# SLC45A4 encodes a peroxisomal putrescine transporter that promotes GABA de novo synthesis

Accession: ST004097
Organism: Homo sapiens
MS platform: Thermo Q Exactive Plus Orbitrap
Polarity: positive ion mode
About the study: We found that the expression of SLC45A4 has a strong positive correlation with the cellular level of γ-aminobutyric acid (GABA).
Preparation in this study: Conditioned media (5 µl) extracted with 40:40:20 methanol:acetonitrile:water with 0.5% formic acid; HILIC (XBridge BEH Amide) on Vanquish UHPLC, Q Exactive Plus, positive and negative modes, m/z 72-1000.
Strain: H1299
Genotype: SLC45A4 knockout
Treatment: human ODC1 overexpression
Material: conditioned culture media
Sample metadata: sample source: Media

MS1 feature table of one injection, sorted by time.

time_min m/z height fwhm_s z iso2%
4.92 140.068 7.7e4 10 - -
4.92 610.931 6.6e4 7 - -
4.92 214.984 4.7e4 18 - -
4.92 657.944 4.5e4 8 - -
4.93 575.913 7.4e4 8 - -
4.93 593.939 6.5e4 8 - -
4.95 201.976 6.7e4 54 - -
4.96 243.083 4.7e4 58 - -
4.96 177.143 4.5e4 8 - -
4.97 264.061 8.4e4 43 - -
4.98 247.034 8.8e4 36 - -
4.98 335.182 8.2e4 68 - -
4.98 342.239 5.2e4 79 - -
4.98 279.074 5.1e4 35 - -
4.99 269.016 1.1e5 48 - -
4.99 512.896 4.9e4 14 - -
4.99 402.212 4.6e4 38 - -
4.99 575.914 4.5e4 3 - -
5.00 402.117 7.2e4 46 - -
5.00 592.940 6.0e4 6 - -
5.00 536.886 5.7e4 18 - -
5.00 610.931 5.3e4 2 - -
5.00 593.939 5.1e4 8 - -
5.06 276.003 5.7e4 53 - -
5.06 403.101 4.7e4 30 - -
5.09 610.932 4.8e4 2 - -
5.10 628.383 5.1e4 6 - -
5.10 265.177 1.2e5 13 - -
5.11 304.285 6.9e4 25 - -
5.11 478.860 5.4e4 6 - -
5.11 256.014 9.9e4 38 - -
5.11 200.034 4.8e4 19 - -
5.11 267.172 4.7e4 36 - -
5.13 259.105 6.8e4 50 - -
5.14 182.978 1.9e5 47 - -
5.14 232.023 6.3e4 49 - -
5.16 187.058 2.7e5 6 - -
5.16 254.005 1.2e5 47 - -
5.16 133.983 1.2e5 6 - -
5.16 182.102 8.1e4 5 - -
5.16 227.992 1.6e5 6 - -
5.16 230.989 8.4e4 46 - -
5.17 229.987 5.5e4 6 - -
5.19 268.212 4.8e4 22 - -
5.19 238.165 5.1e4 57 - -
5.19 270.074 4.9e4 42 - -
5.19 158.191 4.6e4 12 - -
5.20 230.248 7.8e4 16 - -
5.20 369.224 5.7e4 40 - -
5.20 250.058 4.8e4 54 - -
5.20 129.019 4.6e4 35 - -
5.20 166.098 7.4e4 84 - -
5.20 228.196 6.7e4 35 - -
5.20 327.142 5.6e4 9 - -
5.21 533.885 5.6e4 4 - -
5.21 243.064 4.6e4 9 - -
5.21 591.938 1.7e5 5 1 -
5.21 574.912 1.4e5 5 - -
5.21 205.147 8.1e4 13 - -
5.21 322.186 5.2e4 15 - -
5.22 437.291 1.1e5 8 - -
5.22 611.944 7.2e4 4 - -
5.22 610.931 5.9e4 4 - -
5.22 724.469 5.5e4 7 - -
5.22 355.233 4.9e4 6 - -
5.23 215.126 2.8e5 64 - -
5.23 101.071 1.6e5 56 - -
5.23 393.265 8.5e4 6 - -
5.23 503.330 7.0e4 8 - -
5.23 680.443 6.7e4 8 - -
5.23 371.252 4.5e4 4 - -
5.23 395.239 6.0e4 17 - -
5.24 170.137 9.4e4 11 - -
5.24 263.160 2.2e5 12 - -
5.24 169.170 9.3e4 8 - -
5.24 636.417 7.2e4 11 - -
5.25 130.159 2.6e5 7 - -
5.25 219.134 1.7e5 12 - -
5.25 307.187 1.6e5 11 - -
5.25 415.278 1.2e5 7 - -
5.25 481.317 1.0e5 5 2 -
5.25 460.312 1.0e5 8 - -
5.25 548.365 9.7e4 10 - -
5.25 592.391 9.6e4 10 - -
5.25 459.304 9.2e4 7 2 -
5.25 504.338 9.2e4 11 - -
5.25 226.034 8.5e4 41 - -
5.25 328.212 7.9e4 6 - -
5.25 214.984 7.7e4 10 - -
5.25 416.286 7.5e4 10 - -
5.25 192.123 6.9e4 9 - -
5.25 267.180 5.8e4 21 - -
5.25 138.030 5.6e4 84 - -
5.25 169.002 5.6e4 30 - -
5.25 368.255 5.3e4 5 - -
5.25 289.162 5.1e4 12 - -
5.26 165.055 2.4e5 14 - -
5.26 207.018 1.6e5 31 - -
5.26 297.218 1.3e5 7 - -
5.26 178.986 1.3e5 30 - -
5.26 138.055 1.2e5 11 - -
5.26 564.360 8.7e4 9 - -
5.26 326.217 5.5e4 38 - -
5.26 525.344 5.1e4 4 - -
5.26 193.002 3.0e5 30 - -
5.26 208.935 7.5e4 27 - -
5.26 123.044 6.8e4 15 - -
5.27 209.139 5.5e4 14 - -
5.27 136.076 2.3e5 15 - -
5.27 520.334 1.2e5 10 - -
5.27 253.045 6.5e4 83 - -
5.27 209.013 5.9e4 28 - -
5.27 344.207 5.7e4 14 - -
5.27 174.149 5.7e4 12 - -
5.28 107.967 9.5e4 65 - -
5.28 608.386 6.2e4 9 - -
5.28 186.953 5.3e4 26 - -
5.28 738.448 5.1e4 8 - -
5.29 194.998 1.2e5 14 - -
5.29 200.968 7.1e4 11 - -
5.29 241.116 4.7e4 5 - -
5.30 476.307 1.6e5 9 - -
5.30 185.165 1.0e5 12 - -
5.30 628.885 1.0e5 9 - -
5.30 716.435 6.7e4 10 2 -
5.30 518.819 6.2e4 15 - -
5.30 452.278 5.9e4 15 - -
5.30 253.175 5.7e4 38 - -
5.30 177.038 5.6e4 21 - -
5.30 198.149 4.8e4 23 - -
5.30 432.281 2.5e5 10 1 -
5.30 584.357 1.7e5 11 - -
5.30 650.898 9.9e4 8 - -
5.30 672.911 9.1e4 8 2 -
5.30 345.232 9.0e4 16 - -
5.30 694.924 6.2e4 12 - -
5.30 282.119 5.7e4 7 - -
5.31 163.100 7.7e4 12 - -
5.31 323.197 5.7e4 31 - -
5.32 574.912 1.6e5 6 - -
5.32 672.409 1.2e5 9 1 -
5.32 533.884 6.1e4 6 - -
5.33 694.422 1.1e5 8 - -
5.33 610.932 1.0e5 3 - -
5.33 261.131 1.4e5 27 - -
5.33 650.396 1.4e5 9 - -
5.33 611.944 6.1e4 6 - -
5.34 606.370 1.9e5 9 2 -
5.34 562.344 1.8e5 12 2 -
5.34 518.318 1.4e5 15 - -
5.34 496.304 1.0e5 12 2 -
5.34 407.262 4.7e4 3 - -
5.34 540.331 1.5e5 12 2 -
5.34 322.213 7.3e4 16 - -
5.34 148.039 5.3e4 16 - -
5.35 305.158 6.7e4 31 - -
5.36 628.383 1.6e5 11 - -
5.36 174.113 1.1e5 14 - -
5.37 141.983 1.7e5 51 - -
5.37 474.291 1.0e5 17 - -
5.37 584.859 9.5e4 9 - -
5.37 240.181 7.2e4 43 - -
5.37 240.152 7.1e4 26 - -
5.37 416.249 6.6e4 40 - -
5.38 430.265 6.1e4 30 - -
5.41 159.970 1.3e5 51 - -
5.41 241.973 6.1e4 29 - -
5.41 124.024 5.1e4 33 - -
5.41 275.110 1.1e5 29 - -
5.41 262.982 7.5e4 23 - -
5.41 226.165 5.3e4 38 - -
5.42 185.021 1.1e5 48 - -
5.42 128.954 9.1e4 23 - -
5.42 256.024 5.2e4 22 - -
5.42 146.019 5.1e4 25 - -
5.43 167.049 1.7e5 31 - -
5.43 206.078 1.5e5 48 - -
5.43 242.023 8.7e4 49 - -
5.43 206.028 5.1e4 23 - -
5.43 218.007 5.0e4 23 - -
5.44 614.939 2.3e5 29 1 -
5.44 240.028 2.3e5 51 - -
5.44 225.072 1.5e5 47 - -
5.44 105.043 1.2e5 28 - -
5.44 166.052 1.2e5 48 - -
5.44 619.882 7.7e4 10 - -
5.44 184.057 6.6e4 25 - -
5.44 279.920 5.1e4 20 - -
5.45 158.013 6.6e4 28 - -
5.45 214.988 2.5e5 46 - -
5.45 183.062 6.9e4 29 - -
5.45 595.935 5.7e4 9 - -
5.45 74.061 5.0e4 34 - -
5.46 597.913 1.9e5 12 1 -
5.46 127.123 7.2e4 52 - -
5.46 187.058 7.1e4 13 - -
5.46 218.034 5.9e4 34 - -
5.46 319.137 5.3e4 27 - -
5.46 223.059 5.3e4 46 - -
5.47 200.034 1.4e5 26 - -
5.47 318.264 5.5e4 30 - -
5.48 72.082 2.7e5 11 - -
5.48 202.001 1.9e5 51 - -
5.48 280.954 1.3e5 23 - -
5.48 232.047 7.2e4 64 - -
5.48 160.097 6.9e4 14 - -
5.49 178.123 1.9e5 85 - -
5.49 234.027 5.4e4 8 - -
5.49 309.217 7.9e4 25 - -
5.50 154.005 4.7e4 23 - -
5.51 159.113 5.2e4 19 - -
5.51 133.983 1.5e5 11 - -
5.52 227.992 1.5e5 11 - -
5.52 229.987 5.5e4 9 - -
5.55 137.156 6.5e4 11 - -
5.55 162.907 2.6e5 27 - -
5.55 204.123 1.2e5 9 - -
5.55 90.092 9.9e4 57 - -
5.55 210.019 4.8e4 6 - -
5.56 184.046 1.1e5 46 - -
5.56 253.128 6.0e4 29 - -
5.56 136.149 5.8e4 10 - -
5.56 218.023 5.3e4 29 - -
5.56 446.260 4.8e4 18 - -
5.57 126.022 1.9e5 10 - -
5.57 245.100 9.3e4 45 - -
5.57 139.018 5.2e4 24 - -
5.58 265.177 2.4e5 41 - -
5.58 201.073 8.9e4 46 - -
5.58 591.938 2.9e5 2 1 -
5.58 611.943 7.6e4 7 - -
5.58 533.884 6.1e4 8 - -
5.58 575.913 4.7e4 1 - -
5.59 612.942 5.5e4 33 - -
5.59 589.942 4.8e4 1 - -
5.59 250.025 4.8e4 13 - -
5.61 203.934 9.4e4 28 - -
5.61 289.162 4.6e4 5 - -
5.62 186.062 1.6e5 67 - -
5.62 166.055 5.9e4 33 - -
5.63 233.100 4.8e4 7 - -
5.64 298.186 8.4e4 18 - -
5.64 183.010 7.0e4 53 - -
5.64 203.996 6.2e4 54 - -
5.64 201.997 1.0e5 31 - -
5.65 208.044 2.3e5 82 - -
5.65 163.109 7.1e4 7 - -
5.65 406.280 5.9e4 15 - -
5.65 176.005 5.6e4 35 - -
5.66 269.045 7.3e4 6 - -
5.66 174.014 6.5e4 6 - -
5.67 204.994 1.4e5 51 - -
5.67 216.028 1.3e5 49 - -
5.67 335.106 2.1e5 7 1 -
5.67 146.981 6.6e4 90 - -
5.67 557.917 5.1e4 17 - -
5.67 117.068 4.6e4 8 - -
5.69 198.952 6.6e4 7 - -
5.70 197.968 9.9e4 5 - -
5.70 178.881 1.9e5 13 - -
5.70 189.988 8.1e4 5 - -
5.71 121.088 6.5e4 13 - -
5.71 266.109 5.3e4 7 - -
5.72 592.940 6.7e4 6 - -
5.72 121.102 4.6e4 10 - -
5.72 144.048 1.9e5 8 - -
5.72 227.944 5.2e4 4 - -
5.72 611.943 4.5e4 3 - -
5.73 196.853 8.9e4 9 - -
5.73 278.955 8.0e4 4 - -
5.73 298.924 4.6e4 8 - -
5.74 205.962 1.7e5 6 - -
5.74 267.108 2.1e5 8 - -
5.74 139.915 1.3e5 9 - -
5.74 409.184 1.0e5 11 - -
5.74 149.957 7.9e4 11 - -
5.74 278.108 6.3e4 10 - -
5.74 393.153 5.0e4 11 - -
5.75 353.079 1.9e5 11 - -
5.75 365.157 1.8e5 10 - -
5.75 191.983 1.4e5 5 - -
5.75 144.928 1.1e5 11 - -
5.75 138.920 1.1e5 7 - -
5.75 176.009 7.7e4 5 - -
5.75 293.100 5.7e4 11 - -
5.75 279.103 5.1e4 10 - -
5.75 122.946 4.7e4 7 - -
5.75 78.956 2.4e5 9 - -
5.75 261.074 1.7e5 10 - -
5.75 220.942 7.0e4 7 - -
5.75 243.918 6.3e4 5 - -
5.76 122.965 6.8e4 9 - -
5.76 453.210 6.4e4 9 - -
5.76 236.916 1.4e5 5 - -
5.76 296.928 1.2e5 10 - -
5.76 593.846 8.3e4 8 - -
5.76 202.969 8.0e4 8 - -
5.76 615.941 5.8e4 20 - -
5.76 633.861 4.9e4 8 - -
5.76 140.936 4.5e4 3 - -
5.77 231.100 2.9e5 9 - -
5.77 635.856 2.7e5 10 1 -
5.77 177.135 2.4e5 11 - -
5.77 312.902 2.2e5 7 - -
5.77 196.953 1.9e5 10 - -
5.77 112.896 1.4e5 9 - -
5.77 255.063 1.0e5 11 - -
5.77 216.837 9.7e4 9 - -
5.77 255.952 8.6e4 9 - -
5.77 301.116 7.1e4 11 - -
5.77 409.272 6.8e4 10 - -
5.77 379.137 6.4e4 10 - -
5.77 332.736 5.5e4 6 - -
5.77 119.086 4.7e4 3 - -
5.77 122.925 1.8e5 7 - -
5.77 232.811 1.6e5 8 - -
5.77 81.988 8.1e4 11 - -
5.78 237.979 3.1e5 9 - -
5.78 129.139 1.2e5 18 - -
5.78 249.074 1.2e5 17 - -
5.78 240.882 1.1e5 8 - -
5.78 162.900 1.0e5 8 - -
5.78 278.956 7.8e4 7 - -
5.78 216.868 6.3e4 6 - -
5.79 165.931 2.9e5 8 - -
5.79 321.131 2.6e5 11 - -
5.79 178.874 2.5e5 6 - -
5.79 96.928 2.3e5 7 - -
5.79 294.930 2.0e5 7 - -
5.79 291.084 1.7e5 11 - -
5.79 289.141 1.5e5 9 - -
5.79 217.047 1.5e5 12 - -
5.79 214.926 1.3e5 10 - -
5.79 277.084 1.2e5 7 - -
5.79 257.090 1.1e5 10 - -
5.79 305.100 9.3e4 13 - -
5.79 314.898 9.3e4 6 - -
5.79 349.126 6.5e4 11 - -
5.79 347.183 5.8e4 8 - -
5.79 319.116 5.7e4 12 - -
5.79 285.953 5.5e4 8 - -
5.79 381.110 2.7e5 10 1 -
5.79 202.926 1.2e5 7 - -
5.79 203.886 4.6e4 5 - -
5.80 315.084 2.0e5 11 - -
5.80 207.237 5.4e4 12 - -
5.80 158.040 4.9e4 7 - -
5.80 258.074 6.3e4 13 - -
5.80 195.855 5.6e4 8 - -
5.81 100.087 1.3e5 26 - -
5.81 316.995 5.7e4 6 - -
5.83 244.035 6.1e4 9 - -
5.83 94.066 4.5e4 10 - -
5.83 213.942 1.8e5 11 - -
5.83 205.048 4.7e4 8 - -
5.84 219.027 2.6e5 6 - -
5.84 204.227 2.2e5 17 - -
5.84 247.058 1.7e5 13 - -
5.84 196.023 1.2e5 6 - -
5.84 193.012 9.8e4 13 - -
5.84 221.007 9.0e4 12 - -
5.84 263.146 5.1e4 4 - -
5.85 273.074 2.4e5 6 - -
5.85 252.171 1.3e5 13 - -
5.85 126.991 7.8e4 7 - -
5.85 198.018 5.5e4 8 - -
5.86 193.996 6.4e4 9 - -
5.86 470.911 5.6e4 3 - -
5.86 592.940 5.5e4 5 - -
5.86 375.030 5.1e4 3 - -
5.86 226.017 5.0e4 2 - -
5.86 538.881 1.3e5 29 - -
5.86 269.019 8.9e4 13 - -
5.86 575.099 8.2e4 4 - -
5.86 591.073 6.3e4 3 - -
5.86 454.936 6.2e4 4 - -
5.86 562.344 5.5e4 3 - -
5.87 203.032 1.0e5 6 - -
5.87 348.157 7.8e4 12 - -
5.87 242.029 6.1e4 4 - -
5.87 414.943 5.4e4 5 - -
5.87 174.113 5.0e4 16 - -
5.88 218.024 4.7e4 2 - -
5.89 158.154 1.4e5 85 - -
5.89 302.101 6.8e4 18 - -
5.89 615.086 5.3e4 5 - -
5.89 197.128 5.1e4 2 - -
5.89 237.145 4.9e4 2 - -
5.89 93.022 4.8e4 42 - -
5.89 221.140 1.7e5 18 - -
5.89 553.117 1.4e5 4 - -
5.89 595.933 1.4e5 9 - -
5.89 177.143 1.1e5 25 - -
5.89 301.041 9.1e4 8 - -
5.89 610.932 9.0e4 4 - -
5.89 178.994 7.3e4 45 - -
5.89 147.169 5.6e4 17 - -
5.89 275.110 4.6e4 5 - -
5.90 281.056 2.2e5 6 - -
5.90 588.959 2.1e5 29 - -
